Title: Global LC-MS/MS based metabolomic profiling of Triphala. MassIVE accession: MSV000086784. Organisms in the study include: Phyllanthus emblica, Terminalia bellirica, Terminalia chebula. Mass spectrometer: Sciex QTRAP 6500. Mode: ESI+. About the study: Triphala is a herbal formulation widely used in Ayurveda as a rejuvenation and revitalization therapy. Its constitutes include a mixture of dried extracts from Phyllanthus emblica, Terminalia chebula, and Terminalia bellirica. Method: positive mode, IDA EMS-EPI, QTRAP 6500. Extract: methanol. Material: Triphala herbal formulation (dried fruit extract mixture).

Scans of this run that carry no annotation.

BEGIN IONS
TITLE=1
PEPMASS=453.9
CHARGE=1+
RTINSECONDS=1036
128.9 3
172.9 10
215.7 5
246.7 3
274.8 4
290.7 3
318.6 20
363.6 20
408.7 4
453.6 100
END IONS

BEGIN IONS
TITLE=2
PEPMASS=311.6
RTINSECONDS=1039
58.8 33
68.9 10
72.9 100
74.9 11
96.9 33
99.0 32
127.0 68
213.2 16
255.1 13
309.1 9
END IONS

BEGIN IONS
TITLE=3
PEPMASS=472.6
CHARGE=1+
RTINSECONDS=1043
413.7 2
428.1 1
454.6 3
472.2 100
END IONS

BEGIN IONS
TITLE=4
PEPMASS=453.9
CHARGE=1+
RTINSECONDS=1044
128.9 3
172.9 10
215.8 6
246.8 3
273.6 2
274.7 5
318.7 19
363.6 19
408.7 6
453.6 100
END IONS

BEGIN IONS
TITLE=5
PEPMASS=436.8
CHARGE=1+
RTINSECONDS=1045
58.8 4
95.1 10
96.9 17
113.1 8
283.1 12
297.2 4
339.1 100
395.2 23
418.8 9
437.0 33
END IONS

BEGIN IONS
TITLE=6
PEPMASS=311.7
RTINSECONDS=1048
58.7 21
66.9 7
72.9 100
96.9 22
99.0 7
127.0 34
143.1 7
221.0 7
252.7 8
311.9 57
END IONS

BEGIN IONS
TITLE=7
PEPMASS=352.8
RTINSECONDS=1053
58.8 18
72.9 52
96.9 14
98.9 13
127.1 28
311.1 92
312.1 19
330.2 5
334.9 5
353.1 100
END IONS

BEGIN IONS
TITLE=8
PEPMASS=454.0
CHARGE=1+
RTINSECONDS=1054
128.8 4
172.9 9
215.8 6
246.7 4
274.7 4
290.6 3
318.6 18
363.7 21
408.6 4
453.6 100
END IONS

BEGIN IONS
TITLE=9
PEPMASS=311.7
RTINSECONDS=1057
58.8 32
72.9 100
74.8 16
85.0 11
96.9 20
99.1 17
127.1 45
128.0 8
213.1 24
312.0 19
END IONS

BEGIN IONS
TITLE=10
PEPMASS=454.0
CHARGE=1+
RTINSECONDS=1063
144.9 3
172.9 6
215.7 6
246.7 3
273.6 2
274.7 3
318.7 18
363.7 22
408.6 5
453.6 100
END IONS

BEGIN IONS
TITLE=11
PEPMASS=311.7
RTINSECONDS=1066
58.8 47
70.8 9
72.9 100
74.9 10
84.8 8
96.9 32
99.0 31
127.1 67
171.1 12
227.2 17
END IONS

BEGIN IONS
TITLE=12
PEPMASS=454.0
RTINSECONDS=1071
143.9 20
172.8 45
215.8 32
246.7 18
273.7 13
274.7 20
318.7 100
319.5 17
363.7 98
408.6 25
END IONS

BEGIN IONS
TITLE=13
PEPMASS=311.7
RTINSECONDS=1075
58.8 35
72.9 100
74.9 7
82.9 8
94.9 9
97.0 22
98.9 21
110.8 7
127.1 60
227.3 8
END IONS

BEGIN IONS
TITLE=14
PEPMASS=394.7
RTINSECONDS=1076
91.0 4
106.0 26
134.1 64
313.0 11
322.1 6
323.0 13
335.8 6
374.1 8
376.9 4
395.0 100
END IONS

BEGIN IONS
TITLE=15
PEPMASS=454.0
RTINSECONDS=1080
128.8 2
172.9 5
215.8 4
244.7 2
246.7 2
274.7 3
318.6 19
363.7 20
408.6 7
453.7 100
END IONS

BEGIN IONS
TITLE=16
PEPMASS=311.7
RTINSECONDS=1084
58.9 33
68.9 5
72.9 100
96.9 12
98.9 17
127.0 39
143.3 4
199.2 6
227.1 9
241.0 4
END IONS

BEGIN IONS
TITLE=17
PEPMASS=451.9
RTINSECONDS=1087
170.8 1
213.7 3
272.7 2
316.7 38
317.7 3
361.7 26
377.6 2
406.6 6
410.9 2
451.6 100
END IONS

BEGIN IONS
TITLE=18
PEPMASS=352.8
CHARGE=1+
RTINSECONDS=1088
58.9 5
72.8 8
82.9 4
94.9 3
127.1 12
157.1 4
311.1 28
312.1 41
334.7 8
353.1 100
END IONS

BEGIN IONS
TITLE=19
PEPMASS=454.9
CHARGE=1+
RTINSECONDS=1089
144.8 4
172.9 9
173.9 8
215.8 5
216.8 7
274.7 4
318.6 6
319.7 14
364.7 17
454.6 100
END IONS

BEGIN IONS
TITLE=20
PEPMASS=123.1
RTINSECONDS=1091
55.8 3
69.8 2
72.8 21
78.1 1
81.8 36
95.8 1
97.8 7
98.9 1
113.9 14
123.0 100
END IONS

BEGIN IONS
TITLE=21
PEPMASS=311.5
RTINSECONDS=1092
58.9 22
70.8 11
72.9 100
74.7 16
96.9 23
98.9 18
127.1 43
151.0 17
185.1 22
308.9 31
END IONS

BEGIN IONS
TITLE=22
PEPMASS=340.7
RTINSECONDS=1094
257.2 7
267.6 5
277.0 4
283.8 4
299.1 6
299.9 7
308.5 5
317.5 5
322.7 17
340.7 100
END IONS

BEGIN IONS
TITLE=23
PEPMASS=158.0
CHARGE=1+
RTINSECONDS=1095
60.8 15
62.9 8
72.8 22
78.8 8
88.9 3
106.9 54
115.0 7
116.9 100
143.1 3
158.0 60
END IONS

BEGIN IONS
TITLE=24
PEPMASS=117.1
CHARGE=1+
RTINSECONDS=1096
60.8 56
62.9 14
67.8 5
71.8 52
72.8 96
78.9 15
84.8 18
88.8 100
106.9 12
116.9 53
END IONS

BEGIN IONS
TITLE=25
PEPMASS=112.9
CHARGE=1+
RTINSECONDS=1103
71.8 100
72.8 20
84.8 4
113.0 84
END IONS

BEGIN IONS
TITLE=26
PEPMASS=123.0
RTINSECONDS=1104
55.7 8
69.9 2
72.8 57
81.8 73
95.9 4
97.8 10
98.7 2
106.9 2
113.9 33
123.0 100
END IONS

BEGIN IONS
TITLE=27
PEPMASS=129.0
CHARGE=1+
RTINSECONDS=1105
55.7 26
70.8 16
71.8 11
72.8 14
87.9 7
96.8 100
100.8 25
110.9 9
112.0 7
128.9 59
END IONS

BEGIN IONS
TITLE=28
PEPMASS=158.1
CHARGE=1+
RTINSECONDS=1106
60.8 19
62.9 8
72.8 23
78.9 9
106.9 85
115.1 9
116.9 100
117.9 4
143.1 6
158.0 98
END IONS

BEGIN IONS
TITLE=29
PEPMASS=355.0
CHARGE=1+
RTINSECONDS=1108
72.9 12
178.8 3
207.0 3
222.9 2
250.9 7
251.8 2
266.9 11
268.8 2
337.0 3
354.9 100
END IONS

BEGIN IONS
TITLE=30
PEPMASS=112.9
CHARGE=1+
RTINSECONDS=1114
71.8 100
72.8 21
75.9 3
84.8 3
113.0 89
END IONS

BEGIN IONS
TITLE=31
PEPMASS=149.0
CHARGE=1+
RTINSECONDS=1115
60.6 1
64.7 3
72.8 7
89.8 11
98.9 6
112.9 18
121.0 11
130.9 10
139.0 2
149.0 100
END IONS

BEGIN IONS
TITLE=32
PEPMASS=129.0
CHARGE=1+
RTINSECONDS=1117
55.7 20
68.9 8
70.8 20
71.8 15
72.8 13
87.8 7
96.9 100
100.8 20
110.9 15
129.0 56
END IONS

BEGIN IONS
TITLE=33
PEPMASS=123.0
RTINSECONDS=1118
55.7 19
72.8 100
80.8 6
81.8 90
95.8 6
97.8 24
98.6 3
105.0 7
113.9 59
123.0 95
END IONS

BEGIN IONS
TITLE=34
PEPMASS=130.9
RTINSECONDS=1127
55.7 2
71.8 54
72.8 56
89.8 58
96.8 3
112.9 100
113.9 4
131.0 20
END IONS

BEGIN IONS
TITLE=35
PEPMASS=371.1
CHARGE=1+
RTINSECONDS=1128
72.9 20
179.0 8
222.9 6
250.9 11
266.9 15
269.0 6
280.9 4
352.8 4
354.9 100
370.9 30
END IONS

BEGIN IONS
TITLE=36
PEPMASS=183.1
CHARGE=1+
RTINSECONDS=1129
76.9 28
80.8 24
97.8 28
98.9 51
105.0 49
127.0 28
138.0 15
141.9 37
155.0 22
183.1 100
END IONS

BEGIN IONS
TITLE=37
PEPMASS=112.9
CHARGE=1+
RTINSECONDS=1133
67.0 2
71.8 66
72.7 14
84.9 3
94.8 4
113.0 100
END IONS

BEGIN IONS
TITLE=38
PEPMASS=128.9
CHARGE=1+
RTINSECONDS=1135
55.8 16
68.9 19
70.8 28
72.8 25
87.9 15
88.7 10
96.8 100
100.9 33
110.9 23
129.0 71
END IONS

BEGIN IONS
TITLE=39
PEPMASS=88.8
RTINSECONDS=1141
60.8 100
70.7 16
71.8 26
72.8 7
88.9 23
END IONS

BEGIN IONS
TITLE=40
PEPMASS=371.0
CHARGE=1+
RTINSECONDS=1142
72.9 14
178.9 4
207.0 4
248.9 10
250.9 15
266.9 16
268.8 6
280.9 4
354.9 100
370.9 26
END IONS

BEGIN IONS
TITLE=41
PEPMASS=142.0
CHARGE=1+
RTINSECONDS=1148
55.7 13
56.7 13
72.8 18
73.8 8
97.8 100
105.9 5
109.9 8
113.9 12
114.9 6
142.0 24
END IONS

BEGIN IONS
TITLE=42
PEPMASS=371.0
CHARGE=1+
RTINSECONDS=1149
72.9 14
132.9 6
179.0 4
223.0 5
248.9 4
250.9 10
266.9 14
281.0 4
354.9 100
370.9 29
END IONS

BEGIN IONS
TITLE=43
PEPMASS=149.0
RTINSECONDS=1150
71.7 22
72.8 38
89.8 18
98.9 10
104.9 2
112.9 100
121.1 7
130.9 39
149.0 72
END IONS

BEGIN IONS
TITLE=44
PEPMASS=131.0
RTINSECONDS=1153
55.8 3
71.8 43
72.8 71
89.8 58
94.8 3
96.8 4
102.8 3
112.9 100
114.8 2
131.0 40
END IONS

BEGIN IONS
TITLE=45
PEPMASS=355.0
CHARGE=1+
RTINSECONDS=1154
72.9 14
95.0 1
178.9 3
222.8 2
250.9 10
266.9 9
268.8 3
318.7 2
336.8 3
354.9 100
END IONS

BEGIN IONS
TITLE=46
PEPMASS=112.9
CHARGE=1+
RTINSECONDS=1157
71.8 42
72.8 12
83.4 1
84.7 3
94.8 3
113.0 100
END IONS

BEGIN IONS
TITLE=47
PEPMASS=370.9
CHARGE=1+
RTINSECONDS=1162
72.9 15
190.9 3
222.9 4
248.9 3
250.9 13
266.9 10
268.8 4
280.9 5
354.9 100
371.0 27
END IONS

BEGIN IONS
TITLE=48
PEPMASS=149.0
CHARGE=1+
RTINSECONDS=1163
64.9 5
71.8 33
72.8 50
89.8 30
98.8 13
112.9 100
121.0 10
130.9 44
133.1 7
149.0 89
END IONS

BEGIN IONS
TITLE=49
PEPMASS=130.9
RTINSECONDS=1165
71.8 58
72.7 65
84.8 3
89.8 65
94.7 4
96.6 2
96.9 3
102.9 3
112.9 100
131.0 34
END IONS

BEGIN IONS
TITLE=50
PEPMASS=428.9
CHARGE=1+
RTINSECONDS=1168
72.9 9
149.0 3
191.0 3
310.8 5
324.8 17
330.7 4
340.9 26
392.6 10
410.7 28
429.0 100
END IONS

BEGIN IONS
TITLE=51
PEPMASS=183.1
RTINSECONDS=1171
76.9 31
80.8 18
97.8 46
98.8 35
104.9 50
127.0 23
141.9 53
147.1 10
155.0 12
183.1 100
END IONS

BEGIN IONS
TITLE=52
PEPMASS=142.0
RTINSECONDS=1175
55.7 9
56.7 11
72.8 16
73.7 7
97.8 100
100.8 6
105.9 10
113.9 10
114.9 8
142.1 32
END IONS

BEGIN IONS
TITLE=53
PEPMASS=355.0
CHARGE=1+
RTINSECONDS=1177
72.9 13
95.1 2
178.9 5
195.0 2
222.9 4
250.9 6
266.9 11
268.9 2
336.7 4
354.9 100
END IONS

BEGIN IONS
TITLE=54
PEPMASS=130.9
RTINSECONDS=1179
55.7 2
71.7 43
72.8 75
76.8 3
89.8 50
96.9 10
112.9 100
115.1 3
131.0 42
END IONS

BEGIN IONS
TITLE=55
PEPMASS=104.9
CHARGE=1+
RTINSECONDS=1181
68.8 4
69.7 2
74.0 1
76.9 49
78.8 3
86.8 7
102.9 12
105.0 100
END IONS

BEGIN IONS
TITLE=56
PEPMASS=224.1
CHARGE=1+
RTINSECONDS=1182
76.9 13
90.9 11
92.9 1
165.1 2
183.0 2
192.0 5
205.9 2
208.0 5
210.1 2
224.1 100
END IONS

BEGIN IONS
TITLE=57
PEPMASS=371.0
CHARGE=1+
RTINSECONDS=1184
72.9 13
178.9 2
222.9 3
249.0 5
250.9 10
266.9 13
268.9 5
280.9 3
354.9 100
370.9 21
END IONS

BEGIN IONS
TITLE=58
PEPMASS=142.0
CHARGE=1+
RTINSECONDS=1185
55.7 13
56.8 18
72.8 13
73.8 11
97.9 100
105.9 17
109.9 7
113.9 14
115.1 6
142.0 35
END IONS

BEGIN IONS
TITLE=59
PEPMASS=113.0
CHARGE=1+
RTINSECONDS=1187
71.8 46
72.8 18
84.0 3
84.8 1
94.9 5
113.0 100
END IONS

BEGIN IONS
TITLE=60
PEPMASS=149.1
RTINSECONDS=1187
64.9 2
71.8 17
72.8 33
89.8 13
98.8 9
104.9 4
112.9 70
121.0 11
130.9 35
149.0 100
END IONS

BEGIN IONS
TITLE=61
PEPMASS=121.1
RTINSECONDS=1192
60.7 3
76.9 17
78.9 4
84.8 30
90.8 7
93.0 10
102.8 16
105.0 26
119.0 4
121.0 100
END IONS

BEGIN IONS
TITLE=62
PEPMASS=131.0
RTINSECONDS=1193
65.1 3
71.9 48
72.8 73
89.8 55
90.9 4
96.9 14
112.9 100
114.1 13
114.9 2
130.9 38
END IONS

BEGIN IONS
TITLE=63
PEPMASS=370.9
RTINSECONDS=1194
72.9 18
147.0 4
191.0 4
207.0 4
250.9 15
267.0 12
268.9 6
281.0 5
354.9 100
370.9 24
END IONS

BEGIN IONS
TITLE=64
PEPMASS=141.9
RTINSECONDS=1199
55.7 12
56.7 21
72.8 22
73.8 10
83.8 4
97.8 100
100.8 8
105.8 4
114.0 8
142.0 23
END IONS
